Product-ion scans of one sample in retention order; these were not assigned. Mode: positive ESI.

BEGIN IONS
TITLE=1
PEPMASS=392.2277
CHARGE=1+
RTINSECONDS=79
97.133 25
99.093 34
111.038 12
113.051 29
115.074 18
123.164 15
157.039 39
262.195 15
329.235 14
332.308 14
356.352 12
357.206 49
374.240 85
375.187 100
END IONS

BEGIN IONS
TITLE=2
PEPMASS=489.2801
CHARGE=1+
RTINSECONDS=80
329.229 11
359.273 18
369.209 12
401.248 20
429.238 16
431.246 12
444.456 14
445.300 14
454.377 16
471.195 100
472.244 97
477.894 11
480.122 11
480.909 77
END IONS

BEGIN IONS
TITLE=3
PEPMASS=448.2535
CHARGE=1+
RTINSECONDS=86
97.045 16
99.059 15
109.149 16
113.063 15
115.066 12
123.036 12
141.078 13
157.130 19
169.089 25
318.183 39
371.156 19
413.248 30
430.388 32
431.252 100
END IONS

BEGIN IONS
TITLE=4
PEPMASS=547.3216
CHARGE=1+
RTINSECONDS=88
285.012 12
355.105 12
417.311 52
449.163 27
459.303 14
485.485 12
487.230 33
489.329 32
503.292 22
511.264 13
512.246 42
528.598 51
529.343 100
530.355 76
END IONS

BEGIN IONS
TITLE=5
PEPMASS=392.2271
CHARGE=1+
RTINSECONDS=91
99.125 25
111.104 11
113.030 26
115.104 15
127.083 10
157.137 19
262.169 13
329.196 17
332.255 10
356.278 9
357.178 33
373.304 9
374.324 57
375.169 100
END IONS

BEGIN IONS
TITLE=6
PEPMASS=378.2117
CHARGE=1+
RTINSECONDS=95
95.131 22
97.089 41
99.018 77
113.053 43
115.074 52
123.111 40
141.090 27
157.174 66
248.138 45
318.172 19
343.270 24
360.181 76
361.268 94
378.214 100
END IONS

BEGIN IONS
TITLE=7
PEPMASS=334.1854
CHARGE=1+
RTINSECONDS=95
97.104 33
101.124 18
109.117 19
113.130 24
115.055 22
123.085 16
149.133 18
157.155 28
167.146 21
169.129 27
204.157 17
299.168 19
316.247 50
317.153 100
END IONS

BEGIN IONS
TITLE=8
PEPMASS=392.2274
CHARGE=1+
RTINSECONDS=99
97.057 12
99.017 20
111.077 10
112.987 30
115.055 13
123.125 11
149.008 10
157.110 20
262.178 9
332.132 10
341.190 8
357.207 29
374.233 62
375.132 100
END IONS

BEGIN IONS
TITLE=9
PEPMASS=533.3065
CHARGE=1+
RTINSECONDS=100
403.194 37
413.184 11
419.333 16
433.280 11
435.169 18
445.412 15
459.305 14
473.184 45
475.345 31
489.336 12
498.372 33
515.214 91
516.258 77
524.797 100
END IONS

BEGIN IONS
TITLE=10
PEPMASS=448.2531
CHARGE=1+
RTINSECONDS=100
97.043 15
99.051 17
109.119 16
113.029 14
115.051 18
123.054 15
141.078 14
157.021 14
169.095 25
318.130 42
371.165 15
413.164 30
430.263 26
431.202 100
END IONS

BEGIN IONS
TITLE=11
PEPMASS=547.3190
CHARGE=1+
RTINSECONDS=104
357.202 8
417.156 31
449.062 18
459.207 11
471.287 9
473.243 9
487.241 20
489.179 19
511.317 8
512.244 20
528.618 29
529.393 57
530.362 54
547.327 100
END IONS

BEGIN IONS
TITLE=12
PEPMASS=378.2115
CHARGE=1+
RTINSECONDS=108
97.108 54
99.036 75
101.067 39
111.025 50
113.117 46
115.090 60
123.049 45
141.087 26
156.974 45
248.132 42
311.205 21
343.176 26
360.282 93
361.128 100
END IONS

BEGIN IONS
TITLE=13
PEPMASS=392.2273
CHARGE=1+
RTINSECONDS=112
97.111 16
99.016 22
101.079 10
111.038 16
113.149 27
115.070 15
123.116 12
149.018 12
157.073 29
169.118 10
329.251 14
357.288 29
374.305 74
375.204 100
END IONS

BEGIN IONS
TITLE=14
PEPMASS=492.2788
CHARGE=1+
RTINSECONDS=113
111.104 12
113.016 18
123.074 21
141.092 12
157.154 23
362.215 57
417.314 11
425.288 15
429.266 13
432.263 35
457.257 40
473.427 11
474.399 100
475.257 96
END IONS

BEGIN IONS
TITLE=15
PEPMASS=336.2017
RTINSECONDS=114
97.065 11
101.098 10
115.085 16
123.088 10
204.242 7
248.140 10
276.058 7
278.134 13
285.281 6
290.320 7
292.235 6
301.261 8
318.251 100
319.248 37
END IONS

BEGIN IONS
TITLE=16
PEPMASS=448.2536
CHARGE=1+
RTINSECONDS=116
97.038 16
99.041 16
109.060 15
113.035 14
115.064 12
123.103 13
157.016 14
169.053 23
318.281 32
371.116 12
385.302 13
413.174 27
430.362 26
431.185 100
END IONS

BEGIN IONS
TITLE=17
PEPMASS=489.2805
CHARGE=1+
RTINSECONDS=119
357.176 8
359.303 10
369.223 8
391.004 17
401.243 13
429.225 15
431.318 9
445.232 12
453.444 14
454.371 13
471.218 100
472.253 80
480.820 74
481.483 11
END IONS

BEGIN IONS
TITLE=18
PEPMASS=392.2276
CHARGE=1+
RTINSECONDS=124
99.017 25
111.051 11
113.014 27
115.051 11
123.139 14
127.053 10
157.052 27
262.169 11
329.288 10
356.397 10
357.236 40
374.227 63
375.176 100
392.232 67
END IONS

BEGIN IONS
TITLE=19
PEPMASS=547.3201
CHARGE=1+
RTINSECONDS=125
343.156 10
359.268 9
417.357 32
449.090 18
459.329 10
471.354 10
485.524 10
487.215 22
489.339 25
503.429 10
512.326 30
529.169 100
530.234 75
539.064 13
END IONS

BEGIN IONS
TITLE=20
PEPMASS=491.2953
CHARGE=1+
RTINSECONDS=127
111.126 16
113.072 17
123.094 20
139.043 12
157.138 26
171.108 11
248.184 12
362.192 43
404.334 11
432.271 32
457.138 49
473.441 13
474.398 100
475.213 97
END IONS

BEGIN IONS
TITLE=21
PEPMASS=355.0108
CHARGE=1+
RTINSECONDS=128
123.040 4
225.082 6
239.199 7
247.215 10
249.226 4
265.188 4
267.102 8
293.088 32
295.049 47
308.991 100
311.017 16
319.207 8
327.336 4
337.102 87
END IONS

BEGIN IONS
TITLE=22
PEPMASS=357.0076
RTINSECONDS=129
169.050 7
247.118 19
269.128 6
295.008 46
297.021 41
297.938 7
310.245 8
311.032 100
312.203 13
312.980 17
321.270 13
338.026 10
339.103 96
340.203 13
END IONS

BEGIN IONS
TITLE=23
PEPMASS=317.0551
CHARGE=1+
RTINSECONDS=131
240.271 5
241.141 5
257.209 4
271.047 97
272.114 5
289.056 50
299.047 100
300.165 15
END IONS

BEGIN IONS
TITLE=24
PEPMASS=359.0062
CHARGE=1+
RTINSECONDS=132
247.122 2
296.925 3
298.248 3
299.105 7
301.107 2
312.063 2
313.098 18
314.245 3
315.163 2
323.216 2
340.232 3
341.108 28
342.122 10
359.004 100
END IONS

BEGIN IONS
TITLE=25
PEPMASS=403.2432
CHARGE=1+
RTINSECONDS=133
123.134 5
271.177 6
273.220 5
283.326 6
305.082 4
329.226 9
343.183 8
345.081 8
357.280 10
358.227 5
367.146 6
368.222 8
385.186 62
386.202 100
END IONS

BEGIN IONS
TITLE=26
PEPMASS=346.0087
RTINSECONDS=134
112.099 25
168.034 3
172.029 3
186.009 5
186.045 8
199.016 5
212.024 9
214.040 10
229.998 8
230.035 3
243.006 18
258.029 100
302.019 74
346.009 10
END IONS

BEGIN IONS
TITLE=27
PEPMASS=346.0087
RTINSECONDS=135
258.019 7
302.038 100
328.373 5
329.210 21
END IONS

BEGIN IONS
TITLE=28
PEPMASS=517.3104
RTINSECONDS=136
255.094 13
317.074 33
329.223 12
385.240 11
387.272 29
429.215 15
457.303 19
459.267 13
473.315 11
481.182 11
482.217 19
499.243 100
500.334 49
517.316 100
END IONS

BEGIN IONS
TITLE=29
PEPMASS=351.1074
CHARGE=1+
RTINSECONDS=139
97.064 42
109.065 32
109.101 63
123.041 40
123.080 100
123.116 49
135.079 32
149.096 36
149.130 33
171.120 55
235.092 38
333.207 84
333.240 87
349.104 30
END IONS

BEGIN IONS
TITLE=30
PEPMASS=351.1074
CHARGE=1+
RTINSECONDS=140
123.145 11
207.111 6
237.174 7
251.286 7
263.127 6
289.217 6
291.289 10
293.167 12
305.265 11
307.196 5
309.176 7
315.259 10
333.222 100
334.376 8
END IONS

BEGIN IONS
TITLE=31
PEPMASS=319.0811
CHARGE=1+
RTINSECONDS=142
97.125 7
99.129 8
123.117 7
149.130 8
157.155 12
205.219 6
257.283 9
259.215 10
273.297 15
277.216 9
283.238 5
291.319 8
301.246 100
302.174 87
END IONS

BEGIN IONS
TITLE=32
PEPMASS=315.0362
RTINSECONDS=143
187.211 9
219.063 7
227.173 4
251.257 4
254.213 3
255.146 14
269.222 13
273.253 5
279.221 7
283.007 100
287.136 30
296.176 9
297.153 96
298.175 11
END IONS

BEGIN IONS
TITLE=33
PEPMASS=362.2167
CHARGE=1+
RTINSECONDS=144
97.132 11
99.035 19
101.137 12
111.081 9
113.041 16
115.060 6
123.084 7
157.134 12
215.088 5
232.100 6
327.151 9
330.199 8
344.195 32
345.137 100
END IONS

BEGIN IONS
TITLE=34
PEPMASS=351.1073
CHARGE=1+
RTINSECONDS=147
123.166 15
209.268 7
251.151 7
263.200 6
277.209 6
291.169 11
293.108 14
295.283 6
305.195 14
309.071 8
315.162 11
319.059 6
323.215 7
333.175 100
END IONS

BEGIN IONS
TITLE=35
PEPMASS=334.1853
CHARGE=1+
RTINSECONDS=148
97.067 32
99.085 26
101.108 35
113.123 21
115.115 18
149.089 27
157.092 15
167.112 16
169.085 19
171.078 26
299.264 16
302.183 26
316.259 65
317.149 100
END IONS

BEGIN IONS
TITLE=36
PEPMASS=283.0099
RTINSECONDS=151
89.019 48
123.139 6
133.067 92
169.137 4
177.141 100
195.096 23
221.084 11
223.157 6
225.086 7
237.090 6
239.116 16
241.232 4
247.256 4
265.203 45
END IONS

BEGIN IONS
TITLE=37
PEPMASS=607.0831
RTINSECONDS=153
315.049 100
363.222 3
421.354 2
477.292 5
493.306 2
519.412 3
547.393 6
589.461 4
END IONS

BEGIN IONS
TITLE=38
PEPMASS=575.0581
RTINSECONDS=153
255.108 5
282.999 96
315.033 100
329.160 5
385.283 4
443.250 5
444.272 4
445.349 9
487.298 5
501.296 4
515.313 7
556.487 4
557.365 13
558.336 4
END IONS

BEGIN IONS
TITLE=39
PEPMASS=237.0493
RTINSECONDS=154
118.965 7
123.130 9
137.146 5
163.139 5
175.205 3
177.227 19
179.172 17
191.151 10
195.131 4
201.136 5
205.003 23
209.082 4
218.180 4
219.128 100
END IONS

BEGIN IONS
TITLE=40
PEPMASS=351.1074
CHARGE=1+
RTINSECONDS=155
104.992 16
123.041 100
137.057 13
181.083 14
193.084 22
223.092 15
237.110 78
249.146 18
263.127 16
291.120 33
291.157 25
293.135 18
333.176 15
333.200 15
END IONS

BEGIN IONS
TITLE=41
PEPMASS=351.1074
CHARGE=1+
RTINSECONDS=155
123.108 46
137.110 18
177.127 18
181.169 16
193.113 23
237.203 58
251.124 33
263.225 24
269.006 33
277.270 24
291.219 86
293.211 36
319.220 21
333.252 100
END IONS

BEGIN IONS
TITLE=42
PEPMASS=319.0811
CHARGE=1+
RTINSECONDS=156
157.106 12
158.052 12
205.001 21
231.070 20
237.083 21
257.191 15
259.125 54
261.087 34
273.274 13
274.912 14
283.168 12
287.182 15
301.174 100
302.259 47
END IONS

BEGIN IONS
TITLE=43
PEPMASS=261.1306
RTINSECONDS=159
103.038 2
105.047 1
161.052 1
183.034 45
201.161 2
228.945 47
243.190 5
244.142 1
261.133 100
END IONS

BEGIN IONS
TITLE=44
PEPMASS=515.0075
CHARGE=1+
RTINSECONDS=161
104.992 33
186.995 100
268.916 7
268.998 48
END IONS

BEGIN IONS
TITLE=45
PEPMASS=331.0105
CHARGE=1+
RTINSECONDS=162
203.170 13
227.147 10
231.072 12
243.159 9
249.014 79
253.099 13
271.020 34
273.142 14
285.260 9
298.348 9
298.965 100
312.108 10
313.106 56
314.078 13
END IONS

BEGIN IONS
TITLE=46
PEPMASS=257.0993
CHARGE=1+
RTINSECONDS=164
159.107 24
175.035 100
183.049 6
193.150 8
197.168 14
199.134 8
211.131 16
213.188 14
215.216 6
225.166 6
238.263 8
239.090 49
240.242 7
242.972 6
END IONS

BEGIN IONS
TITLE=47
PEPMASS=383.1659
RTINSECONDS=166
123.001 32
137.044 40
179.084 20
209.088 22
237.101 20
251.064 37
253.112 100
281.047 27
295.127 80
301.091 86
309.101 40
323.108 54
325.212 21
365.144 75
END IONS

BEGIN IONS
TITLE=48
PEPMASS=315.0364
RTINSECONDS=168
183.150 10
187.104 16
211.200 10
227.155 23
233.145 43
255.064 50
256.125 9
257.190 9
269.242 30
271.152 18
283.025 100
287.168 10
297.147 79
298.201 17
END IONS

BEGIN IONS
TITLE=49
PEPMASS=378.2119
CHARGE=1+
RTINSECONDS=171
97.085 34
99.104 64
111.056 21
113.118 21
115.037 36
123.142 31
157.150 37
231.170 19
248.209 37
290.242 29
343.231 33
359.268 19
360.275 67
361.224 100
END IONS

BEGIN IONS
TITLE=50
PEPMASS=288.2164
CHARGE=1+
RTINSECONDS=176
85.055 14
106.072 5
123.135 2
127.156 4
227.283 1
229.134 66
253.203 2
270.206 13
271.112 15
288.213 100
END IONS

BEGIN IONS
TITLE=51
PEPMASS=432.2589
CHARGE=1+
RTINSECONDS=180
99.020 7
113.118 5
320.997 9
333.189 10
345.096 9
373.169 15
375.244 6
377.069 7
387.356 8
389.281 11
397.266 9
398.252 12
415.204 95
416.152 100
END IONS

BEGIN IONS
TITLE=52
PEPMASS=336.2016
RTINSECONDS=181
97.081 11
99.085 8
115.096 9
123.137 10
204.252 9
218.262 9
276.200 17
277.209 15
278.274 9
294.257 8
300.212 11
301.234 10
318.153 100
319.210 47
END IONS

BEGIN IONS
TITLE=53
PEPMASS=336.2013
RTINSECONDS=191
99.011 4
113.129 3
115.103 4
123.079 4
131.053 5
276.204 8
277.156 31
278.297 4
290.281 4
300.255 7
301.180 4
318.244 54
319.222 26
336.204 100
END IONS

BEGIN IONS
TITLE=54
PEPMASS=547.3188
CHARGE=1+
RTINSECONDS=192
269.154 6
285.136 5
357.187 9
417.322 21
449.089 11
459.293 7
487.301 10
489.193 8
503.328 10
512.329 13
528.498 16
529.340 60
530.308 36
547.321 100
END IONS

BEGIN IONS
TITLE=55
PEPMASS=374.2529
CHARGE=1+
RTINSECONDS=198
113.060 33
146.117 67
374.253 100
END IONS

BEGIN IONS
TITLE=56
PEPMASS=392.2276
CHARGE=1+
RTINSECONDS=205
97.123 16
99.060 19
101.032 11
113.091 27
115.100 12
123.078 13
157.120 27
329.239 15
332.245 10
341.184 9
356.055 11
357.224 32
374.252 75
375.189 100
END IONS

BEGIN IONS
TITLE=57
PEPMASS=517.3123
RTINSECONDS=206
255.062 21
313.146 18
327.259 17
387.258 28
419.111 17
429.341 13
441.181 16
443.196 16
457.246 22
459.274 28
473.217 18
482.353 23
499.301 100
500.261 70
END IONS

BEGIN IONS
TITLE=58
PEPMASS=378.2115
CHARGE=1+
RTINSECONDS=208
99.096 81
101.128 49
111.095 40
113.135 55
115.059 54
123.058 50
137.161 19
141.157 53
157.119 86
248.109 39
318.175 26
342.992 35
360.229 98
361.137 100
END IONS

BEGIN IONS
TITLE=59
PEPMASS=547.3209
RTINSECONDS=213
357.275 12
417.133 44
449.050 21
459.321 19
471.367 12
487.363 23
489.255 19
503.221 13
512.203 24
515.310 11
528.567 29
529.364 100
530.345 72
538.496 15
END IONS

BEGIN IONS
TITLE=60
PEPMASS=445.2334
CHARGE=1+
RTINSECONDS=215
269.074 9
271.171 61
315.212 9
357.231 9
385.158 21
387.179 16
399.288 22
409.274 13
410.323 11
426.509 10
427.294 100
428.254 48
429.174 29
436.812 24
END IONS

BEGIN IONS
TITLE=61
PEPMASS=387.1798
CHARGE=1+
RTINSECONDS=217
97.050 5
105.045 100
119.013 6
127.012 17
137.055 3
145.004 5
233.075 6
245.018 4
263.084 15
265.134 11
281.060 46
331.155 3
369.219 12
370.205 4
END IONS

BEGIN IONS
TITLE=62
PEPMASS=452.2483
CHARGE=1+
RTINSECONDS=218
97.032 16
99.132 20
113.020 18
157.029 11
322.148 10
388.229 45
392.315 14
395.142 18
396.128 69
406.289 9
417.365 10
433.491 23
434.292 100
435.363 25
END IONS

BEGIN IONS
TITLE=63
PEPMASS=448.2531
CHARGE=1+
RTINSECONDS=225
97.132 13
99.015 14
109.032 11
113.015 14
115.059 19
123.046 14
141.068 11
157.015 12
169.045 28
204.074 11
318.182 38
413.260 35
430.299 34
431.248 100
END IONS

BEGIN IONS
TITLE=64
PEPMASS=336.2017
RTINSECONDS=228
99.113 6
101.084 9
123.131 6
157.056 6
205.078 5
222.091 8
248.207 7
276.217 9
290.178 9
300.172 12
301.107 9
308.288 5
318.252 100
319.165 29
END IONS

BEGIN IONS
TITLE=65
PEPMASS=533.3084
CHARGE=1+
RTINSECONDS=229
97.064 100
99.044 61
109.100 39
113.059 50
117.054 51
123.042 75
123.080 70
179.105 39
195.099 53
197.078 47
211.094 47
255.119 76
288.903 40
474.870 70
END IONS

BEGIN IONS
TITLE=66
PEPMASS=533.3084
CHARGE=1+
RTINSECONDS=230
123.050 9
343.252 10
403.308 32
435.085 12
445.457 12
473.197 34
475.256 17
487.433 9
497.300 16
498.456 24
515.303 100
516.300 60
522.032 10
524.935 55
END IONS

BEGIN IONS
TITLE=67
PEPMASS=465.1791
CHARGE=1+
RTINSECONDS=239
331.144 4
377.130 4
387.191 67
405.254 3
409.122 42
433.134 100
433.764 3
447.325 8
END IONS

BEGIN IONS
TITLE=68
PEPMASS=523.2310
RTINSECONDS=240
97.064 87
99.044 66
113.059 58
123.041 100
123.081 61
137.057 75
193.083 63
237.109 58
277.139 51
279.120 53
307.150 53
393.178 54
465.178 79
504.509 60
END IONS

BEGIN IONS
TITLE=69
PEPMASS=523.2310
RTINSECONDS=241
279.179 17
309.254 14
323.151 13
337.278 14
393.199 31
409.224 16
425.170 12
435.369 18
463.147 47
465.194 76
504.547 35
505.375 100
506.289 21
514.529 15
END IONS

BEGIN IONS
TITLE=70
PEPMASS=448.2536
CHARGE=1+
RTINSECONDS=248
97.057 16
99.112 15
113.012 14
115.015 21
123.022 17
141.061 13
157.035 15
169.087 28
318.175 46
392.073 48
413.285 33
429.356 14
430.443 50
431.208 100
END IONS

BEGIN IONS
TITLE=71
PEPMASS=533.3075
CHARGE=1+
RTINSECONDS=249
343.216 13
403.240 33
435.169 13
465.145 22
471.467 11
473.209 38
475.334 21
487.381 11
489.356 19
497.420 14
498.430 25
515.349 100
516.281 56
524.883 77
END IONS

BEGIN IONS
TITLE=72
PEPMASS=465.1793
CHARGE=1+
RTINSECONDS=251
331.173 4
377.115 3
387.211 63
409.138 36
433.194 100
447.204 3
END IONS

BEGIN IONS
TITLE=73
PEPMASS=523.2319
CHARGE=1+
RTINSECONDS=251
277.271 11
307.200 12
351.226 11
377.338 9
393.212 23
435.333 19
461.355 10
463.191 29
465.199 100
477.431 10
487.102 13
504.597 21
505.407 62
517.496 10
END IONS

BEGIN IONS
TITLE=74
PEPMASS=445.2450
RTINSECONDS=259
237.149 7
255.147 7
313.250 11
385.093 21
387.278 15
399.298 9
401.156 9
409.386 15
410.248 15
426.420 8
427.288 100
428.249 43
429.202 34
436.757 29
END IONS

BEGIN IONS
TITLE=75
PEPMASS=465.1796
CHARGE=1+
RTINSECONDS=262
331.151 4
377.110 2
387.195 67
409.128 47
433.151 100
433.797 3
END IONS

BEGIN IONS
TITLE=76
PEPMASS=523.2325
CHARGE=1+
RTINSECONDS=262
195.200 5
221.071 6
279.244 5
291.194 4
323.357 4
337.254 5
393.262 11
409.111 5
435.344 6
463.306 9
465.150 100
488.233 4
504.526 12
505.344 18
END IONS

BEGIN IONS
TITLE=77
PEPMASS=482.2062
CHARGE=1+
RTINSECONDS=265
351.246 2
352.214 2
407.489 2
419.301 2
421.345 4
422.389 4
447.254 2
463.401 7
464.491 19
465.235 100
END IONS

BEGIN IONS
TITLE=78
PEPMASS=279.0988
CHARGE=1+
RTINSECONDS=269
109.088 5
123.064 9
149.090 6
151.158 5
191.242 6
201.113 5
203.244 5
205.112 8
219.108 13
221.076 13
233.125 11
243.173 21
251.246 5
261.175 100
END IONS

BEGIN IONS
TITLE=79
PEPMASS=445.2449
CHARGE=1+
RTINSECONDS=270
313.246 12
325.247 11
357.220 7
382.289 6
385.211 14
387.208 12
399.207 19
401.308 8
409.244 20
410.234 12
427.348 100
428.299 56
429.146 38
436.712 34
END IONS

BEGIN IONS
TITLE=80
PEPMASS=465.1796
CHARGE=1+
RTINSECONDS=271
331.190 4
377.114 2
387.214 61
409.120 22
433.181 100
END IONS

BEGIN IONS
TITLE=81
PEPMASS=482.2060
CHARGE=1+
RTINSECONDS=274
352.254 2
393.234 2
421.410 3
422.296 4
424.376 2
436.423 2
463.431 5
464.652 25
465.264 100
END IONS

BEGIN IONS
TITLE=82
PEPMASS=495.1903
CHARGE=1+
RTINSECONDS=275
195.072 2
369.235 11
439.196 100
END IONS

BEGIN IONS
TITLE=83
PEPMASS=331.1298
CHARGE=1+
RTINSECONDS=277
83.087 11
101.119 4
175.019 67
181.070 8
227.063 9
231.093 40
275.083 100
301.208 2
313.237 9
314.216 2
END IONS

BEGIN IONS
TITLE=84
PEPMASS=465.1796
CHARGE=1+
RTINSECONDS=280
331.120 4
369.227 4
377.153 4
387.175 70
405.230 3
409.094 40
415.205 3
433.124 100
433.821 3
446.278 2
447.275 13
END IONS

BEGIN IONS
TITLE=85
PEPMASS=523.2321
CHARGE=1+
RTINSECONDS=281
295.172 12
335.226 11
349.247 10
351.272 9
393.205 23
409.327 19
435.281 19
449.273 11
463.253 29
465.231 100
477.329 18
504.442 17
505.327 81
506.319 10
END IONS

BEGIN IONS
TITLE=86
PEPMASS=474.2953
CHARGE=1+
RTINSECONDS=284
123.134 7
157.042 5
169.185 5
255.182 5
387.218 15
397.383 7
399.290 4
411.382 5
423.330 7
429.337 6
439.287 27
455.404 10
456.558 30
457.303 100
END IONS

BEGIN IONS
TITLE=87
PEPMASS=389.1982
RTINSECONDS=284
175.015 3
233.084 2
277.073 3
331.129 2
332.134 26
333.136 100
389.197 40
END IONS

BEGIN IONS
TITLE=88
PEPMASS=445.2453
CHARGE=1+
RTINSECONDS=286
227.186 10
239.221 12
257.073 12
382.323 13
385.185 17
387.404 17
389.210 16
409.493 15
410.292 13
417.356 15
426.652 13
427.422 100
428.280 53
429.167 28
END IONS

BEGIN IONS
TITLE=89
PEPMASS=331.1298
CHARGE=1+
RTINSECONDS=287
83.075 9
101.140 5
175.008 75
180.999 8
227.085 13
231.063 47
253.096 4
255.195 2
271.268 4
275.069 100
285.230 3
295.200 2
313.270 19
314.142 6
END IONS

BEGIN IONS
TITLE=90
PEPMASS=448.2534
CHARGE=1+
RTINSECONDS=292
99.043 20
112.974 15
115.028 20
123.107 17
157.030 17
169.048 29
318.166 41
354.259 23
391.142 23
392.163 31
413.237 33
429.378 27
430.324 50
431.226 100
END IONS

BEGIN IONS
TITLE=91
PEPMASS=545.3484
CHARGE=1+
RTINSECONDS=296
341.145 14
355.145 20
415.202 34
455.324 21
457.141 22
468.370 17
485.302 29
487.310 20
501.355 15
509.348 15
510.346 38
526.446 29
527.334 97
528.285 100
END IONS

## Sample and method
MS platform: LTQ Velos ETD
Run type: pooled QC
Method: LC-MS/MS lipidomics positive mode
Dataset: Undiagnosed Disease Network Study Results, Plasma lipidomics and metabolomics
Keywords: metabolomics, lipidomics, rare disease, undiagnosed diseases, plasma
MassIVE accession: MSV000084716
